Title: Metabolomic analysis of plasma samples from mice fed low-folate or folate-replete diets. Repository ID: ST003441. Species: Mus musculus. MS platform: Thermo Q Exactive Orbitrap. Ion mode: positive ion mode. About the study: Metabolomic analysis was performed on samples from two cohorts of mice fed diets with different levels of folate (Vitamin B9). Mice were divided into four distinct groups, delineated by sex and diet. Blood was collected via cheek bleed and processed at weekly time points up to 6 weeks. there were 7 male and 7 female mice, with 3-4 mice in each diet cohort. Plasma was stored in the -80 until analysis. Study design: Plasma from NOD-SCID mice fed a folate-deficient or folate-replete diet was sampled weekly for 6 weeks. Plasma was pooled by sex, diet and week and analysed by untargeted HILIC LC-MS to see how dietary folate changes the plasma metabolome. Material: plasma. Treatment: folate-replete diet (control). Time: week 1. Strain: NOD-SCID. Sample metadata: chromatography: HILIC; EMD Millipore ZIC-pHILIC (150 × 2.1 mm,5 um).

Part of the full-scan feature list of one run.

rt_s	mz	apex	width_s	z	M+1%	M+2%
3	85.076	1.3e6	5	-	-	-
12	136.105	2.1e6	5	-	-	-
12	85.076	2.1e6	5	-	-	-
17	85.076	2.6e6	5	-	-	-
35	89.060	3.9e6	12	-	-	-
38	85.076	2.1e6	5	-	-	-
41	136.105	2.3e6	23	-	-	-
46	85.076	2.8e6	5	-	-	-
48	89.060	4.3e6	16	-	-	-
48	114.091	2.5e6	24	-	-	-
48	149.023	2.2e6	66	-	-	-
66	85.076	1.5e6	5	-	-	-
67	89.060	4.3e6	16	-	-	-
71	144.982	3.1e6	94	-	-	-
71	85.076	1.9e6	4	-	-	-
71	146.980	1.4e6	21	-	-	-
73	89.060	3.9e6	6	-	-	-
76	114.091	2.7e6	12	-	-	-
80	146.980	1.2e6	5	-	-	-
90	627.533	4.4e6	7	1	40	13
90	904.589	3.6e6	6	1	51	21
90	85.076	2.4e6	7	-	-	-
90	887.563	1.7e6	8	1	57	24
90	869.370	1.6e6	13	1	59	-
92	84.284	7.7e6	5	-	-	-
92	885.366	5.5e6	10	1	56	15
92	902.393	5.4e6	9	1	57	18
92	86.950	4.5e6	16	-	-	-
92	87.062	2.6e6	8	-	-	-
92	84.283	2.0e6	5	-	-	-
93	636.478	3.0e6	9	2	72	-
93	752.560	1.2e6	8	2	70	-
94	578.437	3.4e6	9	2	53	-
94	723.541	1.7e6	7	2	93	-
95	830.568	7.9e6	15	1	57	-
95	854.567	3.1e6	15	1	52	-
95	607.457	3.0e6	9	2	68	-
95	694.519	2.6e6	8	2	67	-
95	665.499	2.5e6	9	2	82	-
95	549.416	2.4e6	10	2	54	-
95	86.949	2.3e6	5	-	-	-
95	856.578	1.6e6	14	1	52	-
95	520.395	1.5e6	10	2	72	-
95	828.552	1.3e6	15	1	64	-
96	806.568	1.6e8	18	1	52	-
96	89.618	7.7e6	17	-	-	-
96	804.552	7.4e6	15	1	51	-
96	89.729	4.0e6	17	-	-	-
96	89.616	2.2e6	18	-	-	-
96	792.587	1.9e6	14	-	-	-
96	820.583	1.8e6	16	1	49	-
96	764.519	1.3e6	17	1	57	-
97	832.584	2.5e7	17	1	59	-
97	89.842	2.3e6	18	-	-	-
97	744.553	1.4e6	18	-	-	-
97	770.566	1.4e6	20	-	-	-
98	782.567	2.0e8	18	1	50	-
98	780.552	1.8e7	17	1	51	-
98	756.551	1.7e7	18	1	50	-
98	86.951	9.9e6	16	-	-	-
98	87.063	4.6e6	8	-	-	-
98	772.583	4.0e6	24	1	58	-
98	310.310	2.3e6	16	-	-	-
98	92.732	1.9e6	16	-	-	-
98	730.536	1.7e6	15	-	-	-
100	758.567	2.8e8	22	1	47	-
100	784.581	1.2e8	20	1	47	-
100	810.598	9.0e7	26	1	50	29
100	834.599	4.1e7	21	1	52	23
100	84.284	1.4e7	15	-	-	-
100	84.396	6.5e6	22	-	-	-
100	511.224	5.1e6	14	1	43	-
100	87.175	4.7e6	17	-	-	-
100	90.066	4.2e6	10	-	-	-
100	84.283	3.6e6	15	-	-	-
100	701.557	2.7e6	25	1	47	-
100	87.287	2.5e6	16	-	-	-
100	794.603	2.2e6	20	1	60	-
100	90.177	2.0e6	21	-	-	-
100	763.592	2.0e6	30	1	21	-
100	312.326	1.3e6	14	-	-	-
101	786.598	1.4e8	31	1	49	16
101	703.573	5.1e6	22	1	49	12
101	87.511	3.1e6	30	-	-	-
101	796.582	2.1e6	22	1	67	-
101	735.571	1.3e6	17	-	-	-
101	746.567	1.2e6	26	1	49	-
102	732.552	4.7e6	23	1	47	-
102	84.508	3.2e6	18	-	-	-
102	768.587	1.8e6	22	1	63	-
102	84.620	1.6e6	17	-	-	-
102	563.551	1.2e6	11	-	-	-
103	282.279	4.9e7	14	1	17	2
103	393.285	3.1e7	17	1	22	3
103	376.259	2.2e7	17	1	25	4
103	280.263	1.7e7	14	1	19	-
103	87.399	6.0e6	31	-	-	-
103	125.000	5.2e6	13	-	-	-
103	838.625	2.0e6	16	1	46	-
104	734.567	2.9e6	23	-	-	-
104	263.237	2.9e6	14	1	28	-
104	553.406	1.4e6	24	-	-	-
105	115.112	2.2e6	3	-	-	-
105	239.164	2.1e6	9	-	-	-
106	184.073	3.2e7	34	-	-	-
106	548.372	4.6e6	23	-	-	-
106	256.263	2.1e6	15	1	25	-
106	346.168	1.6e6	9	-	-	-
106	800.614	1.4e6	28	-	-	-
108	789.615	6.6e6	34	1	28	-
108	550.387	5.3e6	25	1	38	-
108	538.387	2.6e6	25	-	-	-
108	219.195	1.7e6	11	-	-	-
109	546.356	3.6e7	25	-	-	-
109	115.112	1.9e7	5	1	10	-
109	585.270	1.9e6	14	1	33	-
110	568.339	6.3e7	23	1	34	8
110	280.136	5.0e6	16	1	14	-
110	526.292	2.7e6	24	1	34	-
110	228.196	2.6e6	23	-	-	-
111	191.164	9.3e7	10	1	11	-
111	100.076	1.8e6	11	-	-	-
111	426.357	1.4e6	24	-	-	-
112	524.371	2.1e8	26	1	29	6
112	522.355	1.8e8	24	-	-	-
112	544.340	1.2e8	23	1	30	-
112	547.359	1.2e7	23	-	-	-
112	173.154	6.2e6	10	-	-	-
112	125.000	5.4e6	10	-	-	-
112	208.191	2.7e6	11	-	-	-
112	84.508	2.4e6	11	-	-	-
112	511.359	1.7e6	24	-	-	-
113	552.403	3.4e6	24	-	-	-
113	502.293	3.0e6	21	1	31	-
113	454.293	2.9e6	20	-	-	-
113	185.077	1.9e6	24	-	-	-
113	549.375	1.6e6	22	-	-	-
113	184.069	1.5e6	17	-	-	-
114	400.342	1.7e6	20	1	39	-
114	815.630	1.4e6	25	-	-	-
114	237.148	1.2e6	13	-	-	-
116	520.340	3.5e8	22	1	28	-
116	542.324	6.5e6	23	1	40	-
116	510.355	5.5e6	22	-	-	-
116	482.360	2.4e6	22	1	26	-
116	508.376	1.3e6	18	-	-	-
117	496.340	4.8e8	22	1	27	5
117	523.359	5.3e7	23	-	-	-
117	480.309	1.6e6	18	-	-	-
118	494.324	1.8e7	20	-	-	-
118	482.324	3.8e6	23	1	32	-
118	478.292	2.9e6	21	-	-	-
118	991.671	2.0e6	17	-	-	-
118	519.328	1.9e6	22	-	-	-
119	496.302	2.8e6	22	-	-	-
119	468.308	2.4e6	16	1	21	-
119	476.306	2.2e6	10	1	29	-
119	508.339	1.9e6	20	1	44	-
121	518.323	6.1e6	22	-	-	-
121	495.328	5.2e6	22	-	-	-
121	131.107	3.6e6	7	-	-	-
123	149.117	2.3e7	7	1	9	-
123	432.280	2.8e6	9	1	21	-
123	512.335	1.5e6	20	-	-	-
124	89.060	9.0e6	8	-	-	-
124	992.674	1.2e6	20	-	-	-
125	73.065	2.9e7	7	-	-	-
125	388.254	4.1e6	9	1	20	-
125	292.212	1.2e6	10	-	-	-
126	135.102	2.8e8	3	1	10	1
126	226.180	3.5e7	7	1	14	-
126	114.091	1.7e7	5	1	10	-
126	244.191	1.1e7	8	1	16	-
126	198.185	2.1e6	8	-	-	-
126	180.175	2.0e6	7	-	-	-
126	90.066	1.4e6	42	-	-	-
127	73.065	3.7e7	7	1	6	-
127	327.201	1.3e6	8	-	-	-
128	117.091	3.0e7	9	1	6	1
128	114.091	2.4e7	5	1	7	-
128	130.086	1.3e7	9	1	6	-
128	152.128	1.1e7	9	-	-	-
128	312.218	4.6e6	8	1	18	-
128	344.227	4.0e6	8	1	19	103
128	135.096	3.5e6	5	-	-	-
128	90.063	2.4e6	9	-	-	-
128	135.106	2.1e6	9	-	-	-
128	135.142	1.7e6	6	-	-	-
128	311.222	1.2e6	6	-	-	-
129	156.138	8.4e6	10	1	11	-
129	84.284	3.7e6	8	-	-	-
129	172.133	3.5e6	9	1	14	-
129	309.253	2.7e6	17	1	21	-
129	135.059	1.4e6	9	-	-	-
131	283.175	5.9e6	7	1	14	-
131	300.201	5.2e6	7	1	12	-
131	230.140	1.5e6	14	-	-	-
131	135.144	1.2e6	12	-	-	-
132	302.196	2.4e8	6	1	16	2
132	192.159	6.7e7	7	1	9	-
132	136.105	2.1e7	7	-	-	-
132	248.222	1.6e7	9	1	13	-
132	188.074	4.8e6	5	-	-	-
132	212.164	4.0e6	6	-	-	-
132	174.149	3.7e6	7	1	11	-
132	295.238	3.3e6	21	-	-	-
132	265.164	2.8e6	5	-	-	-
132	135.107	2.0e6	10	-	-	-
132	380.255	1.7e6	8	-	-	-
132	102.091	1.6e6	6	-	-	-
132	222.058	1.3e6	5	-	-	-
133	239.149	4.0e7	6	1	12	-
133	827.747	2.2e7	12	3	121	-
133	833.423	8.1e6	12	3	149	-
133	256.175	5.3e6	6	-	-	-
133	226.144	2.5e6	5	-	-	-
133	133.086	2.1e6	14	-	-	-
133	402.211	2.0e6	5	-	-	-
133	198.149	1.5e6	5	-	-	-
133	176.092	1.5e6	14	-	-	-
133	200.092	1.3e6	15	-	-	-
133	310.201	1.2e6	5	-	-	-
134	218.102	1.6e7	21	1	13	-
134	130.050	7.6e6	21	1	7	-
134	172.060	2.8e6	17	-	-	-
134	84.508	1.4e6	5	-	-	-
135	412.209	1.6e6	14	-	-	-
138	247.166	3.1e6	20	-	-	-
139	195.123	1.7e7	16	1	9	-
141	281.222	8.4e6	20	1	23	2
142	246.206	1.1e7	21	1	13	-
142	125.000	1.6e6	29	-	-	-
143	125.071	2.6e6	44	-	-	-
146	176.038	1.3e6	29	-	-	-
147	332.331	1.7e6	41	-	-	-
149	170.118	2.1e6	19	1	11	-
150	124.087	4.1e6	33	-	-	-
150	267.206	4.0e6	25	1	16	-
152	138.091	2.7e6	15	1	9	-
157	84.284	2.6e6	19	-	-	-
160	89.060	6.3e6	6	-	-	-
161	254.194	7.3e6	25	1	8	-
161	151.096	7.3e6	19	1	6	-
162	89.060	6.6e6	31	-	-	-
164	253.191	4.8e7	25	-	-	-
164	265.191	1.3e6	27	-	-	-
166	194.081	6.5e6	30	1	11	-
166	114.091	2.8e6	6	-	-	-
170	114.091	2.7e6	17	-	-	-
170	117.091	2.4e6	7	-	-	-
170	279.206	1.5e6	32	1	24	-
170	162.076	1.5e6	33	-	-	-
171	202.180	1.6e8	20	1	12	-
173	204.087	4.5e6	33	1	11	-
173	158.045	1.7e6	33	-	-	-
181	123.055	5.6e7	13	1	7	-
181	144.982	3.4e6	50	-	-	-
183	154.050	3.1e6	13	1	9	-
183	136.039	2.5e6	9	1	7	-
187	246.170	4.0e6	25	1	12	-
187	73.065	4.0e6	13	-	-	-
188	153.066	1.2e7	19	1	7	-
188	247.108	2.2e6	18	1	14	-
189	130.086	3.4e6	13	-	-	-
190	239.175	9.0e7	22	1	14	-
190	170.118	1.4e6	27	1	13	-
193	171.149	2.4e6	36	1	13	-
196	130.086	5.3e6	18	1	6	-
196	148.097	2.0e6	14	1	7	-
202	125.071	2.6e6	18	-	-	-
202	124.087	2.3e6	15	-	-	-
203	114.091	2.7e6	21	-	-	-
203	117.091	2.6e6	20	-	-	-
205	89.060	4.4e6	42	-	-	-
205	73.065	3.8e6	13	-	-	-
206	134.081	4.6e6	6	-	-	-
206	146.980	1.6e6	94	-	-	-
206	84.284	1.4e6	6	-	-	-
209	106.086	2.0e6	15	1	6	-
210	134.081	6.5e6	5	1	6	1
212	116.071	2.4e6	17	1	7	-
213	130.086	1.6e6	14	-	-	-
214	243.207	2.0e7	31	1	14	1
214	154.061	1.3e6	18	1	9	12
215	124.087	2.2e6	11	-	-	-
220	232.154	2.7e7	26	1	12	1
224	135.102	3.5e7	8	-	-	-
224	117.091	2.5e6	54	-	-	-
225	124.087	2.6e6	8	-	-	-
227	130.086	1.3e6	5	-	-	-
229	150.113	1.5e6	20	-	-	-
231	73.065	3.8e6	6	-	-	-
232	168.066	1.4e6	18	1	10	-
234	135.102	3.2e7	8	-	-	-
234	89.060	4.3e6	6	-	-	-
237	124.087	2.3e6	15	-	-	-
238	134.060	1.4e6	5	-	-	-
244	124.087	2.5e6	9	-	-	-
245	134.060	2.6e6	11	1	11	-
246	146.980	1.6e6	19	-	-	-
247	89.060	3.7e6	21	-	-	-
248	835.409	1.4e6	98	-	-	-
250	73.065	3.5e6	6	-	-	-
250	229.191	2.3e6	43	-	-	-
251	135.102	2.9e7	15	1	0	-
254	124.087	2.7e6	7	-	-	-
257	125.071	2.5e6	27	-	-	-
260	114.055	3.4e6	21	1	5	-
261	139.050	1.1e7	15	1	6	-
263	130.086	4.6e6	9	-	-	-
263	73.065	3.5e6	8	-	-	-
265	125.071	2.6e6	14	-	-	-
265	84.044	1.9e6	13	-	-	-
265	146.980	1.4e6	18	-	-	-
266	126.066	1.2e6	22	-	-	-
267	114.066	1.4e6	4	-	-	-
272	73.065	3.7e6	15	-	-	-
273	117.091	2.4e6	17	-	-	-
276	124.087	2.7e6	22	-	-	-
276	159.065	2.2e6	25	1	11	-
277	130.050	2.0e7	25	1	6	1
277	130.086	9.0e6	20	1	8	-
277	84.044	3.2e6	12	1	5	-
278	176.092	1.1e8	25	1	8	1
278	258.170	1.2e7	14	1	15	1
283	114.066	4.7e7	17	1	0	-
283	120.081	2.1e6	5	-	-	-
283	115.070	2.1e6	15	-	-	-
284	117.085	2.5e7	17	1	4	-
284	218.139	1.5e7	25	1	12	-
284	184.206	4.6e6	42	-	-	-
284	125.071	2.5e6	15	-	-	-
284	166.072	1.4e6	21	-	-	-
286	220.118	5.1e6	32	-	-	-
286	89.060	4.4e6	34	-	-	-
286	129.105	2.6e6	5	-	-	-
286	146.980	1.6e6	20	-	-	-
287	135.102	3.2e7	67	-	-	-
287	176.113	3.8e6	5	-	-	-
289	226.082	2.5e6	18	-	-	-
289	124.087	2.5e6	9	-	-	-
289	121.084	1.6e6	5	-	-	-
290	182.094	3.8e6	17	1	6	-
291	88.076	1.0e7	7	1	5	-
291	136.106	1.8e6	8	-	-	-
292	213.098	4.1e6	191	1	12	-
292	162.076	3.9e6	18	1	7	-
292	117.091	2.6e6	105	-	-	-
294	73.065	3.8e6	13	-	-	-
296	212.095	5.5e7	190	-	-	-
297	214.091	2.6e6	191	-	-	-
297	125.071	2.4e6	19	-	-	-
298	128.101	2.4e6	8	-	-	-
298	130.050	2.1e6	8	-	-	-
298	146.980	1.7e6	25	-	-	-
298	84.284	1.4e6	12	-	-	-
302	166.086	9.6e7	20	1	10	-
302	120.081	9.3e7	20	1	7	-
302	128.101	3.1e6	13	-	-	-
302	229.155	2.4e6	23	1	14	-
302	118.065	1.9e6	20	1	10	-
302	130.086	1.7e6	13	-	-	-
302	149.060	1.6e6	21	1	12	-
302	131.049	1.6e6	19	-	-	-
303	129.105	4.5e7	20	-	-	-
303	176.113	4.4e7	19	-	-	-
303	175.110	3.2e6	20	-	-	-
303	136.105	2.2e6	145	-	-	-
303	114.091	2.2e6	24	-	-	-
303	103.054	1.6e6	12	1	9	-
303	882.774	1.6e6	13	3	122	-
304	111.081	1.6e6	19	-	-	-
305	247.166	2.0e6	273	-	-	-
311	137.081	2.8e6	16	1	6	-
311	446.218	2.3e6	11	1	18	-
311	101.060	1.6e6	70	-	-	-
313	281.140	9.3e6	14	1	10	2
313	280.144	2.7e6	13	-	-	-
314	121.084	2.7e6	8	-	-	-
314	125.071	2.3e6	6	-	-	-
318	112.051	5.3e6	7	-	-	-
318	237.114	3.5e6	12	1	10	-
318	254.140	1.9e6	12	1	10	-
319	835.743	1.7e6	25	-	-	-
320	73.065	3.1e6	9	-	-	-
320	124.087	2.6e6	29	-	-	-
320	835.073	1.5e6	27	3	131	-
322	827.748	1.0e7	57	3	127	-
322	833.423	3.7e6	63	1	54	-
323	213.196	3.7e6	26	1	14	-
324	112.051	6.9e6	7	1	5	-
324	144.982	4.2e6	144	-	-	-
326	132.102	5.4e6	5	-	-	-
326	125.071	2.4e6	26	-	-	-
330	135.102	2.8e7	8	-	-	-
330	73.065	3.0e6	14	-	-	-
331	92.110	1.6e6	6	-	-	-
331	130.159	1.3e6	22	1	10	-
333	132.102	3.7e7	5	-	-	-
333	86.096	1.8e7	6	-	-	-
